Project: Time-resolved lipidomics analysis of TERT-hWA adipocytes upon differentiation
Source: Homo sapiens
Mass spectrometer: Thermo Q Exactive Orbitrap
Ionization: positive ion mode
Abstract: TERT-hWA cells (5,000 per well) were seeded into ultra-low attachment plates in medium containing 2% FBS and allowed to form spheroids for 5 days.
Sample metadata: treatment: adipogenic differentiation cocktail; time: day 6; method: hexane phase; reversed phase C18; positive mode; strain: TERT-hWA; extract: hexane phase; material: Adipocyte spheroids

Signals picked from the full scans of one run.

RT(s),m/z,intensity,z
946,889.7693,4.1e4,-
946,702.5367,3.6e4,-
946,319.2846,3.4e4,-
946,352.9828,3.2e4,-
948,806.6091,1.2e5,-
948,837.7368,4.5e4,-
948,285.2983,4.2e4,-
948,286.2017,3.9e4,-
948,385.7757,3.6e4,-
948,381.3414,3.5e4,-
948,259.2055,3.2e4,-
951,783.5337,2.5e5,1
954,843.7054,2.4e5,1
954,838.7519,1.7e5,1
954,436.8711,4.8e4,-
954,460.3064,3.8e4,-
956,863.7537,8.7e4,-
956,888.7665,8.3e4,-
956,682.4880,3.4e4,-
959,790.6925,1.5e5,1
959,893.7219,8.9e4,-
959,327.1418,4.0e4,-
959,385.1541,3.9e4,-
962,834.6417,1.3e5,-
962,839.5957,9.1e4,-
962,842.6935,4.8e4,-
964,867.7057,1.6e5,-
964,855.5696,8.5e4,-
964,843.6490,8.0e4,-
964,362.7594,3.7e4,-
964,421.8893,3.4e4,-
964,295.1518,3.3e4,-
967,658.6120,7.8e4,-
967,838.6943,6.3e4,-
967,394.3018,6.2e4,-
967,332.8402,4.1e4,-
970,731.5596,1.1e5,-
970,738.6564,9.1e4,-
970,884.6201,8.9e4,-
970,636.6301,7.7e4,-
